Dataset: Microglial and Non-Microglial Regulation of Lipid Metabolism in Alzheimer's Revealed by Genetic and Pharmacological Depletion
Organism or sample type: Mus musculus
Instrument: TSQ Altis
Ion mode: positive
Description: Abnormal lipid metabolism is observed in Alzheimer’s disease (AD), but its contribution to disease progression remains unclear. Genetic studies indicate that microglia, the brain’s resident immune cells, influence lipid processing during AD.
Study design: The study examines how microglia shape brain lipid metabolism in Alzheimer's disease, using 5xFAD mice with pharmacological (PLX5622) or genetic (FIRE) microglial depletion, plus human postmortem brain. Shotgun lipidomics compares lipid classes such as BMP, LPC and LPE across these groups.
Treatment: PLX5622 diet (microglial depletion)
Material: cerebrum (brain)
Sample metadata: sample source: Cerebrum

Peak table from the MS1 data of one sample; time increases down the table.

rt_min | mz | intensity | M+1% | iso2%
9.15 | 407.2 | 3.7e5 | - | -
9.15 | 545.3 | 3.5e5 | - | -
9.15 | 569.4 | 3.4e5 | - | -
9.15 | 469.2 | 3.2e5 | - | -
9.15 | 621.0 | 3.1e5 | - | -
9.15 | 589.4 | 3.0e5 | - | -
9.15 | 881.6 | 3.0e5 | - | -
9.15 | 541.1 | 3.0e5 | - | -
9.15 | 429.2 | 2.8e5 | - | -
9.15 | 873.5 | 2.7e5 | - | -
9.17 | 746.9 | 1.0e6 | - | -
9.17 | 435.2 | 3.2e5 | - | -
9.17 | 941.5 | 2.7e5 | - | -
9.17 | 958.1 | 2.6e5 | - | -
9.20 | 359.1 | 5.0e5 | - | -
9.20 | 728.6 | 4.1e5 | - | -
9.20 | 567.0 | 3.1e5 | - | -
9.20 | 872.1 | 3.1e5 | - | -
9.20 | 973.6 | 2.8e5 | - | -
9.20 | 488.3 | 2.7e5 | - | -
9.20 | 935.5 | 2.6e5 | - | -
9.20 | 939.8 | 2.6e5 | - | -
9.22 | 351.2 | 1.2e6 | - | -
9.22 | 710.3 | 1.1e6 | - | -
9.22 | 573.4 | 3.7e5 | - | -
9.22 | 721.0 | 3.5e5 | - | -
9.22 | 639.4 | 3.4e5 | - | -
9.22 | 904.5 | 2.8e5 | - | -
9.24 | 667.3 | 3.7e5 | - | -
9.24 | 910.5 | 2.9e5 | - | -
9.24 | 661.6 | 2.6e5 | - | -
9.26 | 485.2 | 2.7e5 | - | -
9.26 | 602.5 | 2.6e5 | - | -
9.26 | 906.8 | 2.6e5 | - | -
9.28 | 373.1 | 5.4e5 | - | -
9.28 | 565.1 | 3.3e5 | - | -
9.28 | 449.2 | 3.0e5 | - | -
9.28 | 901.5 | 2.8e5 | - | -
9.28 | 575.1 | 2.6e5 | - | -
9.31 | 934.7 | 3.0e5 | - | -
9.33 | 362.2 | 3.9e5 | - | -
9.33 | 711.8 | 3.3e5 | - | -
9.33 | 912.0 | 2.8e5 | - | -
9.33 | 399.2 | 2.7e5 | - | -
9.33 | 995.4 | 2.7e5 | - | -
9.35 | 465.2 | 1.6e6 | - | -
9.35 | 720.6 | 3.5e5 | - | -
9.35 | 431.2 | 3.4e5 | - | -
9.35 | 690.7 | 2.8e5 | - | -
9.35 | 611.2 | 2.7e5 | - | -
9.37 | 778.9 | 6.0e5 | - | -
9.37 | 732.8 | 4.1e5 | - | -
9.37 | 410.2 | 3.3e5 | - | -
9.37 | 420.2 | 3.1e5 | - | -
9.37 | 965.6 | 2.7e5 | - | -
9.37 | 620.4 | 2.6e5 | - | -
9.39 | 369.1 | 4.6e5 | - | -
9.39 | 648.4 | 3.1e5 | - | -
9.39 | 492.3 | 3.0e5 | - | -
9.39 | 618.4 | 2.7e5 | - | -
9.41 | 710.6 | 1.1e6 | - | -
9.41 | 437.2 | 6.5e5 | - | -
9.41 | 383.1 | 3.3e5 | - | -
9.41 | 978.6 | 2.9e5 | - | -
9.41 | 924.5 | 2.9e5 | 93 | -
9.41 | 967.7 | 2.8e5 | 89 | -
9.41 | 940.6 | 2.7e5 | - | -
9.41 | 989.6 | 2.6e5 | - | -
9.44 | 445.2 | 3.2e5 | - | -
9.44 | 728.6 | 3.2e5 | - | -
9.44 | 941.7 | 3.0e5 | - | -
9.44 | 371.1 | 3.0e5 | - | -
9.44 | 489.3 | 2.9e5 | - | -
9.44 | 972.7 | 2.6e5 | - | -
9.44 | 977.1 | 2.6e5 | - | -
9.46 | 421.2 | 2.3e6 | - | -
9.46 | 731.2 | 5.3e5 | - | -
9.46 | 597.1 | 3.7e5 | - | -
9.46 | 906.5 | 3.1e5 | - | -
9.46 | 957.5 | 2.8e5 | - | -
9.46 | 955.2 | 2.8e5 | - | -
9.46 | 944.2 | 2.7e5 | - | -
9.48 | 405.2 | 5.1e5 | - | -
9.48 | 909.7 | 2.7e5 | - | -
9.48 | 918.5 | 2.7e5 | - | -
9.48 | 546.4 | 2.6e5 | - | -
9.48 | 917.5 | 2.6e5 | - | -
9.50 | 830.8 | 5.8e5 | - | -
9.50 | 718.7 | 3.8e5 | - | -
9.50 | 601.6 | 3.7e5 | - | -
9.50 | 915.3 | 3.1e5 | - | -
9.50 | 487.5 | 3.1e5 | - | -
9.50 | 353.1 | 3.0e5 | - | -
9.50 | 949.5 | 2.6e5 | - | -
9.52 | 393.2 | 1.1e6 | - | -
9.52 | 704.2 | 4.4e5 | - | -
9.52 | 921.1 | 2.8e5 | - | -
9.52 | 985.5 | 2.5e5 | - | -
9.54 | 746.5 | 1.3e6 | - | -
9.54 | 417.2 | 4.6e5 | - | -
